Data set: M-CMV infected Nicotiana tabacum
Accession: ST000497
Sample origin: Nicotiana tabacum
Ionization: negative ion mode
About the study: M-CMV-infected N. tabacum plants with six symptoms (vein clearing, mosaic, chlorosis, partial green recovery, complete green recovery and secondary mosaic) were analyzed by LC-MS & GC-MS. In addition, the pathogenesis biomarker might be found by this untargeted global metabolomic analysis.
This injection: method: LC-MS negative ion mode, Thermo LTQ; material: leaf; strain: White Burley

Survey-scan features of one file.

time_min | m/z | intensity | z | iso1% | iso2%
5.44 | 349.3 | 4.0e3 | - | - | -
5.44 | 956.4 | 3.6e3 | - | - | -
5.44 | 771.2 | 2.6e3 | - | - | -
5.44 | 974.8 | 2.1e3 | - | - | -
5.44 | 980.6 | 1.0e3 | - | - | -
5.45 | 379.5 | 5.4e3 | - | - | -
5.45 | 666.6 | 3.4e3 | - | - | -
5.45 | 796.7 | 3.0e3 | 1 | 63 | -
5.45 | 380.4 | 2.7e3 | - | - | -
5.45 | 342.5 | 1.6e3 | - | - | -
5.45 | 511.5 | 3.4e3 | - | - | -
5.45 | 860.2 | 2.7e3 | - | - | -
5.45 | 141.0 | 2.5e3 | - | - | -
5.45 | 354.5 | 2.4e3 | - | - | -
5.45 | 541.5 | 2.1e3 | - | - | -
5.45 | 439.5 | 1.7e3 | - | - | -
5.45 | 427.4 | 1.3e3 | - | - | -
5.45 | 142.2 | 1.2e3 | - | - | -
5.45 | 154.1 | 1.1e3 | - | - | -
5.45 | 617.9 | 1.1e3 | - | - | -
5.46 | 909.7 | 3.8e3 | - | - | -
5.46 | 245.3 | 3.5e3 | - | - | -
5.46 | 491.3 | 3.3e3 | - | - | -
5.46 | 681.8 | 2.9e3 | 1 | 61 | -
5.46 | 489.5 | 2.1e3 | - | - | -
5.46 | 512.5 | 1.9e3 | - | - | -
5.46 | 174.1 | 1.8e3 | - | - | -
5.46 | 156.2 | 1.7e3 | - | - | -
5.46 | 416.3 | 1.7e3 | - | - | -
5.46 | 778.5 | 1.5e3 | - | - | -
5.46 | 197.2 | 1.4e3 | - | - | -
5.46 | 232.3 | 1.3e3 | - | - | -
5.46 | 781.7 | 1.0e3 | - | - | -
5.46 | 583.5 | 9.8e2 | - | - | -
5.47 | 455.3 | 5.0e3 | - | - | -
5.47 | 429.3 | 3.8e3 | 1 | 27 | -
5.47 | 394.0 | 2.8e3 | - | - | -
5.47 | 383.6 | 2.2e3 | - | - | -
5.47 | 385.0 | 2.2e3 | - | - | -
5.47 | 529.4 | 1.8e3 | - | - | -
5.47 | 523.5 | 1.3e3 | - | - | -
5.48 | 952.6 | 5.1e3 | - | - | -
5.48 | 695.7 | 4.5e3 | - | - | -
5.48 | 707.5 | 2.3e3 | - | - | -
5.48 | 942.7 | 1.7e3 | - | - | -
5.48 | 959.4 | 1.6e3 | - | - | -
5.48 | 587.6 | 1.3e3 | - | - | -
5.48 | 619.7 | 1.3e3 | - | - | -
5.48 | 556.6 | 1.7e3 | - | - | -
5.48 | 623.8 | 1.6e3 | - | - | -
5.49 | 367.5 | 4.9e3 | - | - | -
5.49 | 368.6 | 4.2e3 | - | - | -
5.49 | 128.0 | 3.2e3 | - | - | -
5.49 | 226.2 | 2.5e3 | - | - | -
5.49 | 930.4 | 1.8e3 | - | - | -
5.49 | 787.8 | 1.8e3 | - | - | -
5.49 | 688.9 | 1.7e3 | - | - | -
5.49 | 964.8 | 1.2e3 | - | - | -
5.50 | 183.2 | 5.8e3 | - | - | -
5.50 | 343.4 | 5.2e3 | - | - | -
5.50 | 423.4 | 5.2e3 | - | - | -
5.50 | 841.7 | 4.8e3 | 1 | 72 | -
5.50 | 810.7 | 4.7e3 | - | - | -
5.50 | 711.6 | 4.6e3 | - | - | -
5.50 | 113.0 | 4.4e3 | - | - | -
5.50 | 370.6 | 3.8e3 | - | - | -
5.50 | 909.0 | 3.4e3 | - | - | -
5.50 | 683.4 | 3.2e3 | - | - | -
5.50 | 911.5 | 1.7e3 | - | - | -
5.50 | 684.6 | 5.6e3 | - | - | -
5.50 | 395.4 | 2.8e3 | - | - | -
5.50 | 326.5 | 2.4e3 | - | - | -
5.50 | 182.2 | 2.2e3 | - | - | -
5.50 | 391.3 | 2.2e3 | - | - | -
5.50 | 689.7 | 2.1e3 | - | - | -
5.50 | 682.5 | 1.5e3 | - | - | -
5.50 | 813.7 | 1.4e3 | - | - | -
5.50 | 981.5 | 1.1e3 | - | - | -
5.51 | 496.4 | 2.8e3 | - | - | -
5.51 | 258.3 | 2.4e3 | - | - | -
5.51 | 160.3 | 2.3e3 | - | - | -
5.51 | 988.1 | 1.8e3 | - | - | -
5.51 | 251.3 | 1.6e3 | - | - | -
5.51 | 960.6 | 1.4e3 | - | - | -
5.51 | 362.4 | 9.7e2 | - | - | -
5.52 | 144.3 | 5.5e3 | - | - | -
5.52 | 809.6 | 5.0e3 | - | - | -
5.52 | 392.3 | 4.7e3 | - | - | -
5.52 | 396.9 | 4.0e3 | - | - | -
5.52 | 910.5 | 2.9e3 | - | - | -
5.52 | 361.4 | 2.0e3 | - | - | -
5.52 | 707.0 | 1.8e3 | - | - | -
5.52 | 814.6 | 1.7e3 | - | - | -
5.52 | 808.8 | 1.6e3 | - | - | -
5.52 | 535.5 | 1.2e3 | - | - | -
5.52 | 376.4 | 1.1e3 | - | - | -
5.53 | 952.4 | 4.9e3 | - | - | -
5.53 | 471.5 | 3.5e3 | - | - | -
5.53 | 666.0 | 2.7e3 | - | - | -
5.53 | 547.7 | 2.5e3 | - | - | -
5.53 | 668.8 | 2.4e3 | - | - | -
5.53 | 609.5 | 1.9e3 | - | - | -
5.53 | 493.5 | 1.9e3 | - | - | -
5.53 | 573.7 | 1.0e3 | - | - | -
5.53 | 415.3 | 4.8e3 | - | - | -
5.53 | 734.7 | 3.0e3 | - | - | -
5.53 | 420.6 | 3.0e3 | - | - | -
5.53 | 685.6 | 2.9e3 | - | - | -
5.53 | 360.5 | 2.7e3 | - | - | -
5.53 | 607.3 | 2.3e3 | - | - | -
5.53 | 733.7 | 2.1e3 | - | - | -
5.53 | 859.8 | 1.9e3 | - | - | -
5.53 | 479.6 | 1.8e3 | - | - | -
5.53 | 549.5 | 1.7e3 | - | - | -
5.53 | 974.2 | 1.6e3 | - | - | -
5.54 | 735.6 | 4.8e3 | 1 | 40 | -
5.54 | 696.8 | 4.2e3 | - | - | -
5.54 | 249.3 | 3.5e3 | - | - | -
5.54 | 664.8 | 3.4e3 | - | - | -
5.54 | 943.0 | 3.0e3 | - | - | -
5.54 | 424.5 | 2.6e3 | - | - | -
5.54 | 150.2 | 2.6e3 | - | - | -
5.54 | 418.6 | 2.5e3 | - | - | -
5.54 | 478.6 | 2.5e3 | - | - | -
5.54 | 737.6 | 2.5e3 | - | - | -
5.54 | 545.6 | 2.4e3 | - | - | -
5.54 | 324.7 | 2.4e3 | - | - | -
5.54 | 521.7 | 2.3e3 | - | - | -
5.54 | 169.2 | 2.0e3 | - | - | -
5.54 | 850.5 | 1.9e3 | - | - | -
5.54 | 626.9 | 1.6e3 | - | - | -
5.54 | 432.5 | 1.6e3 | - | - | -
5.54 | 786.8 | 1.5e3 | - | - | -
5.54 | 543.5 | 1.4e3 | - | - | -
5.54 | 139.0 | 1.3e3 | - | - | -
5.54 | 350.4 | 1.2e3 | - | - | -
5.55 | 465.5 | 3.3e3 | - | - | -
5.55 | 863.2 | 2.5e3 | 1 | 78 | -
5.55 | 731.0 | 2.1e3 | - | - | -
5.55 | 730.0 | 2.0e3 | - | - | -
5.55 | 608.7 | 1.6e3 | - | - | -
5.55 | 285.5 | 5.5e3 | - | - | -
5.55 | 673.6 | 3.2e3 | - | - | -
5.55 | 523.6 | 3.1e3 | - | - | -
5.55 | 387.4 | 2.7e3 | - | - | -
5.55 | 797.6 | 2.3e3 | - | - | -
5.55 | 741.7 | 2.3e3 | - | - | -
5.55 | 694.8 | 1.7e3 | - | - | -
5.55 | 421.7 | 1.5e3 | - | - | -
5.56 | 721.7 | 4.2e3 | - | - | -
5.56 | 425.5 | 1.8e3 | - | - | -
5.56 | 739.7 | 1.7e3 | - | - | -
5.56 | 355.6 | 1.5e3 | - | - | -
5.56 | 743.1 | 1.4e3 | - | - | -
5.56 | 643.7 | 1.0e3 | - | - | -
5.57 | 302.3 | 4.8e3 | - | - | -
5.57 | 700.9 | 4.0e3 | - | - | -
5.57 | 638.8 | 2.7e3 | - | - | -
5.57 | 778.6 | 2.2e3 | - | - | -
5.57 | 215.2 | 2.0e3 | - | - | -
5.57 | 390.5 | 1.2e3 | - | - | -
5.58 | 845.7 | 5.2e3 | - | - | -
5.58 | 816.6 | 3.9e3 | - | - | -
5.58 | 537.5 | 3.0e3 | - | - | -
5.58 | 829.8 | 2.6e3 | - | - | -
5.58 | 766.8 | 2.3e3 | 1 | 49 | -
5.58 | 795.3 | 2.0e3 | - | - | -
5.58 | 843.8 | 2.0e3 | - | - | -
5.58 | 588.3 | 1.8e3 | - | - | -
5.58 | 945.5 | 1.7e3 | - | - | -
5.58 | 931.5 | 1.3e3 | - | - | -
5.58 | 353.0 | 5.8e3 | - | - | -
5.58 | 818.1 | 4.7e3 | - | - | -
5.58 | 435.5 | 3.6e3 | - | - | -
5.58 | 819.8 | 2.5e3 | - | - | -
5.58 | 814.8 | 2.0e3 | - | - | -
5.58 | 210.1 | 1.4e3 | - | - | -
5.58 | 193.1 | 1.4e3 | - | - | -
5.58 | 245.2 | 1.2e3 | - | - | -
5.58 | 800.5 | 1.1e3 | - | - | -
5.59 | 935.9 | 3.3e3 | - | - | -
5.59 | 505.1 | 2.1e3 | - | - | -
5.59 | 771.9 | 1.1e3 | - | - | -
5.60 | 949.5 | 4.3e3 | 1 | 63 | -
5.60 | 842.7 | 3.7e3 | - | - | -
5.60 | 817.4 | 2.8e3 | - | - | -
5.60 | 797.6 | 1.8e3 | - | - | -
5.60 | 698.8 | 1.8e3 | - | - | -
5.60 | 727.0 | 1.5e3 | - | - | -
5.60 | 756.5 | 1.5e3 | - | - | -
5.60 | 968.8 | 1.2e3 | - | - | -
5.60 | 386.9 | 2.8e3 | - | - | -
5.60 | 317.8 | 2.1e3 | - | - | -
5.60 | 757.5 | 2.0e3 | - | - | -
5.60 | 693.5 | 1.5e3 | - | - | -
5.60 | 639.7 | 1.5e3 | - | - | -
5.60 | 670.6 | 1.4e3 | - | - | -
5.60 | 451.5 | 1.4e3 | - | - | -
5.60 | 439.5 | 1.4e3 | - | - | -
5.60 | 211.2 | 1.4e3 | - | - | -
5.60 | 604.9 | 1.2e3 | - | - | -
5.60 | 948.7 | 9.2e2 | - | - | -
5.61 | 747.0 | 4.9e3 | - | - | -
5.61 | 391.6 | 3.0e3 | - | - | -
5.61 | 617.7 | 2.0e3 | - | - | -
5.61 | 979.7 | 1.9e3 | - | - | -
5.61 | 686.7 | 1.4e3 | - | - | -
5.61 | 564.7 | 1.1e3 | - | - | -
5.62 | 789.0 | 4.7e3 | - | - | -
5.62 | 627.3 | 4.2e3 | - | - | -
5.62 | 408.5 | 2.1e3 | - | - | -
5.62 | 679.7 | 2.0e3 | - | - | -
5.62 | 547.5 | 2.0e3 | - | - | -
5.62 | 466.4 | 1.9e3 | - | - | -
5.62 | 300.5 | 1.8e3 | - | - | -
5.62 | 309.3 | 1.4e3 | - | - | -
5.62 | 801.9 | 1.3e3 | - | - | -
5.62 | 416.3 | 1.3e3 | - | - | -
5.62 | 235.3 | 1.1e3 | - | - | -
5.63 | 951.4 | 4.7e3 | - | - | -
5.63 | 489.4 | 3.7e3 | - | - | -
5.63 | 170.2 | 1.9e3 | - | - | -
5.63 | 933.8 | 1.9e3 | - | - | -
5.63 | 973.1 | 1.8e3 | - | - | -
5.63 | 613.4 | 1.8e3 | - | - | -
5.63 | 108.0 | 1.5e3 | - | - | -
5.63 | 709.0 | 4.4e3 | - | - | -
5.63 | 437.5 | 4.4e3 | 1 | 32 | -
5.63 | 313.4 | 2.6e3 | - | - | -
5.63 | 901.6 | 2.2e3 | - | - | -
5.63 | 609.4 | 1.8e3 | - | - | -
5.63 | 377.5 | 1.6e3 | - | - | -
5.64 | 138.0 | 5.4e3 | - | - | -
5.64 | 263.4 | 5.2e3 | - | - | -
5.64 | 505.6 | 3.4e3 | - | - | -
5.64 | 687.8 | 3.4e3 | - | - | -
5.64 | 457.5 | 2.9e3 | - | - | -
5.64 | 611.4 | 1.8e3 | - | - | -
5.64 | 590.8 | 1.7e3 | - | - | -
5.64 | 84.9 | 1.7e3 | - | - | -
5.64 | 390.3 | 1.3e3 | - | - | -
5.64 | 203.2 | 8.7e2 | - | - | -
5.65 | 634.1 | 5.3e3 | - | - | -
5.65 | 707.6 | 4.7e3 | - | - | -
5.65 | 395.3 | 4.6e3 | - | - | -
5.65 | 745.7 | 3.8e3 | - | - | -
5.65 | 341.4 | 3.5e3 | - | - | -
5.65 | 942.6 | 3.4e3 | 1 | 62 | -
5.65 | 935.4 | 3.3e3 | - | - | -
5.65 | 303.4 | 2.6e3 | - | - | -
5.65 | 963.5 | 2.5e3 | - | - | -
5.65 | 807.6 | 2.4e3 | - | - | -
5.65 | 931.8 | 2.1e3 | - | - | -
5.65 | 737.5 | 2.0e3 | - | - | -
5.65 | 693.1 | 1.9e3 | - | - | -
5.65 | 385.1 | 1.6e3 | - | - | -
5.65 | 703.6 | 1.3e3 | - | - | -
5.65 | 983.4 | 1.1e3 | - | - | -
5.65 | 302.6 | 4.6e3 | - | - | -
5.65 | 652.0 | 3.9e3 | - | - | -
5.65 | 740.7 | 2.7e3 | - | - | -
5.65 | 342.4 | 1.7e3 | - | - | -
5.65 | 90.0 | 1.6e3 | - | - | -
5.65 | 911.2 | 1.5e3 | - | - | -
5.65 | 479.5 | 1.5e3 | - | - | -
5.65 | 421.6 | 1.4e3 | - | - | -
5.65 | 618.7 | 1.3e3 | - | - | -
5.65 | 363.4 | 1.2e3 | - | - | -
5.65 | 209.2 | 1.1e3 | - | - | -
5.65 | 920.8 | 1.1e3 | - | - | -
5.66 | 727.6 | 3.8e3 | - | - | -
5.66 | 228.6 | 2.7e3 | - | - | -
5.66 | 672.8 | 2.1e3 | - | - | -
5.66 | 98.1 | 1.9e3 | - | - | -
5.66 | 425.6 | 1.2e3 | - | - | -
5.67 | 652.6 | 5.0e3 | - | - | -
5.67 | 291.4 | 3.7e3 | - | - | -
5.67 | 978.6 | 2.7e3 | - | - | -
5.67 | 534.4 | 1.8e3 | - | - | -
5.67 | 139.0 | 1.8e3 | - | - | -
5.67 | 578.6 | 1.4e3 | - | - | -
5.67 | 974.4 | 1.1e3 | - | - | -
5.68 | 835.7 | 5.4e3 | - | - | -
5.68 | 816.5 | 4.4e3 | - | - | -
5.68 | 464.6 | 3.8e3 | - | - | -
5.68 | 859.8 | 3.8e3 | - | - | -
5.68 | 463.4 | 3.4e3 | - | - | -
5.68 | 553.6 | 2.1e3 | - | - | -
5.68 | 695.5 | 2.0e3 | - | - | -
5.68 | 980.7 | 1.8e3 | - | - | -
5.68 | 132.1 | 1.6e3 | - | - | -
5.68 | 966.7 | 1.4e3 | - | - | -
5.68 | 972.2 | 1.3e3 | - | - | -
5.68 | 154.1 | 1.2e3 | - | - | -
5.68 | 207.2 | 1.0e3 | - | - | -
5.68 | 610.5 | 9.3e2 | - | - | -
5.68 | 506.0 | 5.2e3 | - | - | -
5.68 | 821.8 | 2.5e3 | - | - | -
5.68 | 787.7 | 1.8e3 | - | - | -
5.68 | 422.9 | 1.6e3 | - | - | -
5.68 | 949.2 | 1.3e3 | - | - | -
5.69 | 295.5 | 5.8e3 | - | - | -
5.69 | 484.9 | 2.6e3 | - | - | -
5.69 | 957.7 | 2.4e3 | - | - | -
5.69 | 795.5 | 2.3e3 | - | - | -
5.69 | 971.8 | 2.3e3 | - | - | -
5.69 | 796.6 | 2.2e3 | - | - | -
5.69 | 892.5 | 1.9e3 | - | - | -
5.69 | 324.5 | 1.4e3 | - | - | -
5.69 | 454.7 | 1.2e3 | - | - | -
5.70 | 593.5 | 3.2e3 | - | - | -
5.70 | 323.4 | 3.2e3 | - | - | -
5.70 | 817.1 | 3.2e3 | - | - | -
5.70 | 910.5 | 1.9e3 | - | - | -
5.70 | 599.5 | 1.3e3 | - | - | -
5.70 | 452.5 | 1.2e3 | - | - | -
5.70 | 765.0 | 1.2e3 | - | - | -
5.70 | 541.4 | 1.1e3 | - | - | -
5.71 | 513.4 | 4.2e3 | - | - | -
5.71 | 841.3 | 3.7e3 | - | - | -
5.71 | 782.7 | 2.8e3 | - | - | -
5.71 | 805.6 | 2.2e3 | - | - | -
5.71 | 671.8 | 1.2e3 | - | - | -
5.71 | 721.7 | 5.2e3 | - | - | -
5.71 | 853.6 | 4.7e3 | - | - | -
5.71 | 964.6 | 2.0e3 | - | - | -
5.71 | 945.6 | 1.6e3 | - | - | -
5.71 | 891.5 | 1.4e3 | - | - | -
5.71 | 742.9 | 1.2e3 | - | - | -
5.72 | 935.8 | 4.4e3 | - | - | -
5.72 | 328.7 | 3.3e3 | - | - | -
5.73 | 840.5 | 5.2e3 | - | - | -
5.73 | 264.4 | 2.9e3 | - | - | -
5.73 | 699.1 | 2.9e3 | - | - | -
5.73 | 979.3 | 1.9e3 | - | - | -
5.73 | 839.7 | 1.7e3 | - | - | -
5.73 | 822.5 | 1.6e3 | - | - | -
5.73 | 811.5 | 9.8e2 | - | - | -
5.73 | 731.7 | 5.3e3 | - | - | -
5.73 | 515.4 | 4.1e3 | - | - | -
5.73 | 817.7 | 2.6e3 | - | - | -
5.73 | 703.9 | 2.5e3 | - | - | -
5.73 | 934.7 | 2.3e3 | - | - | -
5.73 | 943.9 | 2.1e3 | - | - | -
5.73 | 694.8 | 2.0e3 | - | - | -
5.73 | 235.2 | 1.8e3 | - | - | -
5.73 | 554.6 | 1.7e3 | - | - | -
5.73 | 688.1 | 1.5e3 | - | - | -
5.73 | 387.9 | 1.0e3 | - | - | -
5.74 | 633.8 | 4.0e3 | - | - | -
5.74 | 857.7 | 3.2e3 | - | - | -
5.74 | 226.3 | 3.2e3 | - | - | -
5.74 | 679.6 | 1.9e3 | - | - | -
5.74 | 188.1 | 1.6e3 | - | - | -
5.74 | 555.6 | 1.2e3 | - | - | -
5.74 | 455.5 | 8.1e2 | - | - | -
5.75 | 779.4 | 4.6e3 | - | - | -
5.75 | 351.4 | 3.8e3 | - | - | -
5.75 | 909.7 | 2.3e3 | - | - | -
5.75 | 691.0 | 2.2e3 | - | - | -
5.75 | 551.6 | 1.8e3 | - | - | -
5.75 | 550.8 | 1.7e3 | - | - | -
5.75 | 755.3 | 1.4e3 | - | - | -
5.75 | 933.6 | 1.2e3 | - | - | -
5.76 | 383.8 | 4.3e3 | - | - | -
5.76 | 957.0 | 3.5e3 | - | - | -
5.76 | 971.0 | 3.1e3 | - | - | -
5.76 | 380.4 | 2.4e3 | - | - | -
5.76 | 369.9 | 2.0e3 | - | - | -
5.76 | 480.5 | 2.0e3 | - | - | -
5.76 | 451.6 | 1.8e3 | - | - | -
5.76 | 439.4 | 1.6e3 | - | - | -
5.76 | 650.8 | 5.6e3 | - | - | -
5.76 | 668.5 | 4.9e3 | - | - | -
5.76 | 525.6 | 3.7e3 | 1 | 52 | -
5.76 | 607.6 | 3.0e3 | - | - | -
5.76 | 944.7 | 1.5e3 | - | - | -
5.76 | 570.6 | 1.3e3 | - | - | -
5.76 | 696.1 | 1.3e3 | - | - | -
5.77 | 877.9 | 5.4e3 | - | - | -
5.77 | 722.6 | 5.4e3 | - | - | -
5.77 | 674.7 | 5.2e3 | 1 | 63 | -
5.77 | 848.5 | 4.9e3 | - | - | -
5.77 | 781.6 | 3.9e3 | - | - | -
5.77 | 663.8 | 3.5e3 | - | - | -
5.77 | 368.6 | 3.4e3 | - | - | -
5.77 | 315.3 | 3.3e3 | - | - | -
5.77 | 239.1 | 2.7e3 | - | - | -
5.77 | 807.5 | 2.4e3 | - | - | -
5.77 | 516.3 | 2.0e3 | - | - | -
5.77 | 771.3 | 1.7e3 | - | - | -
5.78 | 665.5 | 5.5e3 | - | - | -
5.78 | 387.2 | 4.5e3 | - | - | -
5.78 | 353.6 | 3.8e3 | - | - | -
5.78 | 385.2 | 3.5e3 | - | - | -
5.78 | 966.6 | 3.3e3 | - | - | -
5.78 | 267.3 | 2.8e3 | - | - | -
5.78 | 714.6 | 2.0e3 | - | - | -
5.78 | 364.4 | 1.9e3 | - | - | -
5.78 | 824.7 | 1.7e3 | - | - | -
